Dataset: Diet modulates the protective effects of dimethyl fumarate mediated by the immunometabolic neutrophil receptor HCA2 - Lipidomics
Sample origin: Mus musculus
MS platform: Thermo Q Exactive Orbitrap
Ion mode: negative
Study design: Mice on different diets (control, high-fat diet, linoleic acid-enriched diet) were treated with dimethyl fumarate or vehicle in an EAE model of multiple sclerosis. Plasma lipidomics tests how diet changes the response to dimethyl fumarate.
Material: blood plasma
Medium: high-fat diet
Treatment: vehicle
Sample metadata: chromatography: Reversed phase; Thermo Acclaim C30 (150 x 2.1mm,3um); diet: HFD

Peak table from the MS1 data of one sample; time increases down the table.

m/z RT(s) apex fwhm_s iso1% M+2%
1154.929 1502 4.0e4 130 - -
1272.760 1510 3.5e4 279 - -
1081.804 1513 4.0e4 300 - -
987.800 1518 3.5e4 232 - -
901.852 1546 4.4e4 17 - -
1182.961 1546 4.1e4 95 - -
702.877 1551 3.5e4 22 - -
1222.021 1591 4.7e4 55 - -
1022.799 1608 3.4e4 13 - -
1164.958 1611 4.9e4 65 77 61
1221.017 1611 4.3e4 22 - -
1192.988 1613 5.3e4 95 - -
1066.806 1616 3.6e4 14 - -
666.368 1635 6.9e4 128 - -
1137.928 1635 4.7e4 70 - -
1108.895 1635 3.6e4 80 73 -
1250.051 1635 3.5e4 42 - -
1133.800 1644 3.9e4 179 - -
1149.791 1651 3.4e4 291 - -
1193.991 1655 4.3e4 12 - -
788.522 1656 7.2e4 59 - -
770.520 1658 9.5e4 607 - -
694.400 1658 5.3e4 122 45 -
1105.813 1678 3.5e4 96 - -
553.840 1697 3.4e4 22 - -
697.888 1702 4.0e4 44 - -
1404.750 1718 5.0e4 22 - -
1079.828 1724 3.6e4 515 - -
978.760 1748 4.1e4 481 - -
566.901 1779 5.2e4 27 - -
634.889 1779 5.1e4 24 - -
1003.832 1783 3.7e4 45 - -
1065.815 1795 4.5e4 15 - -
1540.720 1827 3.6e4 19 - -
667.372 1832 3.5e4 14 - -
1340.748 1850 3.4e4 47 - -
793.839 1862 3.8e4 170 - -
696.397 1887 3.7e4 185 - -
1164.957 1894 4.4e4 57 - -
697.888 1904 3.5e4 51 - -
566.901 1906 3.9e4 67 - -
702.877 1906 3.8e4 21 - -
906.838 1906 3.5e4 12 - -
770.864 1906 3.4e4 28 - -
1231.791 1913 3.5e4 46 - -
1027.831 1914 4.4e4 42 - -
1082.813 1918 3.6e4 23 - -
1147.816 1925 3.5e4 561 - -
867.857 1926 3.5e4 48 - -
1066.807 1928 3.5e4 25 - -
718.481 1936 4.0e4 89 - -
969.840 1937 4.0e4 11 - -
702.877 1949 3.8e4 42 - -
650.363 1958 5.4e4 63 - -
826.584 1958 5.2e4 144 64 -
704.428 1959 1.7e5 558 47 -
700.443 1959 5.5e4 35 - -
728.509 1959 5.3e4 117 - -
784.572 1959 3.4e4 26 - -
844.585 1960 4.0e4 65 - -
799.870 1966 5.3e4 19 - -
1037.826 1968 3.4e4 87 - -
688.741 1987 4.2e4 8 - -
521.892 2001 3.8e4 155 - -
1192.987 2002 3.9e4 14 - -
946.838 2045 3.4e4 52 - -
706.427 2054 7.2e4 383 - -
733.463 2054 6.3e4 376 - -
674.725 2054 4.8e4 12 - -
570.834 2054 3.7e4 452 - -
1065.813 2063 4.4e4 233 - -
861.828 2063 3.6e4 226 - -
854.615 2064 3.7e4 66 67 -
640.334 2064 3.4e4 68 - -
789.526 2067 4.0e4 150 - -
798.551 2068 6.8e4 519 58 -
793.839 2084 3.8e4 222 - -
725.853 2128 5.5e4 265 - -
648.366 2129 1.5e5 489 42 -
816.554 2129 5.7e4 415 56 -
676.397 2131 2.5e5 489 46 36
714.457 2131 2.0e5 493 45 -
742.489 2131 1.5e5 448 - -
732.460 2131 1.3e5 619 - -
557.834 2131 1.3e5 11 - -
438.099 2131 1.1e5 512 - -
760.491 2131 9.6e4 469 53 41
428.070 2131 7.0e4 434 - -
638.822 2131 5.8e4 147 - -
734.458 2131 5.6e4 385 45 -
690.449 2131 5.4e4 230 47 34
771.523 2131 5.4e4 64 - -
638.337 2131 4.9e4 160 - -
672.446 2131 4.8e4 97 50 -
728.473 2131 4.6e4 253 - -
668.366 2131 4.5e4 81 - -
701.481 2131 4.0e4 78 - -
656.716 2131 3.8e4 12 - -
599.882 2131 3.6e4 16 - -
380.922 2131 3.5e4 15 - -
929.819 2131 3.5e4 40 - -
722.431 2141 3.8e4 109 - -
910.772 2168 3.8e4 277 - -
842.784 2170 3.6e4 94 - -
1003.832 2174 4.0e4 72 - -
497.169 2198 3.5e4 35 - -
915.802 2201 6.1e4 15 - -
928.836 2202 7.7e5 10 18 -
996.823 2202 6.7e5 10 19 -
738.889 2202 6.2e5 19 13 -
874.864 2202 5.1e5 11 15 -
942.852 2202 4.3e5 10 19 -
1078.827 2202 3.0e5 10 - -
1268.772 2202 2.5e5 8 37 -
1282.788 2202 2.1e5 8 46 -
1350.776 2202 2.1e5 8 - -
969.838 2202 2.1e5 8 - -
571.850 2202 2.0e5 12 - -
935.844 2202 1.8e5 7 - -
352.853 2202 1.7e5 9 - -
557.834 2202 1.5e5 12 - -
799.869 2202 1.5e5 10 - -
1418.764 2202 1.4e5 8 - -
366.869 2202 1.3e5 12 - -
1486.750 2202 1.3e5 8 - -
1044.834 2202 1.3e5 8 - -
1377.758 2202 1.3e5 7 41 -
1472.737 2202 1.2e5 8 58 -
585.865 2202 1.1e5 7 - -
690.879 2202 1.1e5 8 - -
731.881 2202 1.1e5 10 - -
956.868 2202 1.0e5 20 - -
434.856 2202 9.9e4 13 - -
888.881 2202 9.8e4 41 - -
929.335 2202 9.2e4 6 150 -
458.001 2202 9.2e4 12 - -
383.982 2202 9.1e4 12 - -
1106.311 2202 9.0e4 14 - -
551.785 2202 8.9e4 7 - -
1024.857 2202 8.3e4 19 - -
619.772 2202 8.3e4 7 - -
532.020 2202 8.2e4 15 - -
1167.289 2202 7.9e4 10 - -
537.769 2202 7.8e4 6 - -
1140.305 2202 7.3e4 15 96 -
1031.316 2202 7.2e4 6 - -
1364.791 2202 6.4e4 12 - -
1160.832 2202 5.9e4 14 - -
1228.811 2202 5.6e4 11 - -
1114.805 2202 5.6e4 15 - -
1365.974 2202 5.4e4 11 - -
772.884 2202 5.2e4 23 - -
1075.805 2202 3.4e4 12 - -
602.914 2205 7.4e5 26 12 -
670.901 2205 7.3e5 10 15 -
806.877 2205 6.7e5 11 11 -
1064.811 2205 5.8e5 10 15 -
452.923 2205 5.5e5 10 - -
534.926 2205 5.1e5 10 13 -
1132.797 2205 4.6e5 10 18 -
1010.840 2205 4.5e5 10 16 -
1200.785 2205 3.7e5 10 19 -
1146.815 2205 3.4e5 10 25 -
1336.758 2205 3.1e5 7 16 -
1214.802 2205 2.7e5 10 - -
1105.813 2205 2.7e5 8 - -
1003.831 2205 2.6e5 8 23 -
1071.819 2205 2.6e5 8 - -
1037.826 2205 2.4e5 7 - -
962.829 2205 2.4e5 10 - -
1030.817 2205 2.3e5 8 - -
826.854 2205 2.2e5 8 - -
758.866 2205 2.0e5 8 - -
466.938 2205 1.9e5 10 - -
1166.791 2205 1.9e5 8 - -
1139.806 2205 1.9e5 8 37 -
1241.785 2205 1.9e5 8 50 -
1173.799 2205 1.8e5 7 29 -
901.850 2205 1.8e5 10 - -
1404.746 2205 1.7e5 10 - -
765.875 2205 1.7e5 11 - -
384.935 2205 1.7e5 11 - -
833.863 2205 1.7e5 10 - -
867.857 2205 1.7e5 8 - -
1234.778 2205 1.7e5 11 19 -
752.904 2205 1.6e5 12 - -
894.842 2205 1.6e5 10 - -
1207.795 2205 1.5e5 10 34 -
1309.772 2205 1.4e5 8 - -
616.930 2205 1.4e5 19 - -
684.916 2205 1.3e5 10 - -
820.893 2205 1.1e5 155 - -
976.848 2205 1.0e5 8 - -
1092.845 2205 9.6e4 8 - -
697.887 2205 9.4e4 11 - -
1554.733 2205 9.3e4 10 55 -
1201.285 2205 9.0e4 10 77 -
908.858 2205 8.5e4 10 - -
963.330 2205 8.4e4 7 - -
1540.723 2205 8.2e4 12 - -
840.871 2205 8.1e4 10 - -
1316.782 2205 7.6e4 15 - -
1425.762 2205 7.4e4 11 - -
902.351 2205 7.0e4 12 - -
1296.803 2205 6.9e4 11 - -
548.942 2205 6.5e4 41 - -
1038.814 2205 6.3e4 18 - -
1445.747 2205 6.3e4 8 - -
808.840 2205 6.2e4 16 - -
1106.802 2205 5.6e4 15 - -
1255.795 2205 5.4e4 12 - -
604.872 2205 4.8e4 12 - -
1052.827 2205 4.3e4 13 - -
606.039 2205 4.2e4 12 - -
740.850 2205 4.0e4 16 - -
329.030 2208 3.1e5 6 - -
902.838 2208 9.9e4 18 - -
560.903 2208 9.0e4 11 - -
970.826 2208 6.3e4 13 - -
782.915 2208 6.0e4 14 - -
850.903 2208 4.7e4 14 - -
1188.803 2208 3.4e4 14 - -
1437.740 2208 3.4e4 11 - -
694.863 2209 2.3e5 6 - -
626.875 2209 2.2e5 6 - -
830.838 2209 2.1e5 6 - -
762.850 2209 2.1e5 6 - -
898.826 2209 2.0e5 6 - -
558.887 2209 1.4e5 6 - -
966.814 2209 1.2e5 6 - -
1170.778 2209 4.8e4 6 - -
562.899 2210 3.5e4 7 - -
698.874 2212 1.1e5 15 - -
766.861 2212 9.3e4 15 - -
834.849 2212 9.1e4 15 - -
630.887 2212 8.5e4 15 - -
848.866 2212 5.1e4 8 - -
712.890 2212 4.4e4 8 - -
1133.851 2212 4.4e4 7 - -
984.842 2212 4.1e4 16 - -
547.959 2213 4.6e4 20 - -
751.921 2213 4.5e4 8 - -
615.946 2213 4.2e4 15 - -
955.885 2213 4.1e4 8 - -
819.909 2213 4.1e4 9 - -
1091.860 2213 3.8e4 7 - -
1159.850 2213 3.7e4 7 - -
683.935 2213 3.6e4 15 - -
1023.874 2213 3.5e4 7 - -
887.897 2213 3.4e4 10 - -
650.871 2215 5.1e4 17 - -
718.859 2215 5.0e4 15 - -
1065.866 2215 3.7e4 7 - -
469.782 2217 6.9e5 7 - -
483.798 2217 6.1e5 7 - -
498.786 2217 5.2e5 7 - -
352.854 2217 4.2e5 7 - -
366.870 2217 3.0e5 7 - -
670.733 2217 2.6e5 7 - -
572.854 2217 3.4e4 5 - -
469.783 2227 8.7e4 6 - -
483.799 2227 7.7e4 6 - -
352.855 2227 5.4e4 8 - -
366.871 2227 4.0e4 8 - -
483.799 2240 1.1e5 6 - -
469.783 2240 1.1e5 6 - -
498.786 2240 6.6e4 6 - -
500.787 2240 6.3e4 8 - -
352.855 2240 5.8e4 6 - -
514.802 2240 5.0e4 6 - -
512.802 2240 4.9e4 8 - -
413.793 2240 4.6e4 6 - -
674.728 2240 4.6e4 6 - -
497.815 2240 4.3e4 6 - -
479.805 2240 4.1e4 6 - -
366.871 2240 3.9e4 6 - -
465.789 2240 3.6e4 6 20 75
352.855 2255 3.7e4 5 - -
465.789 2255 3.6e4 7 - -
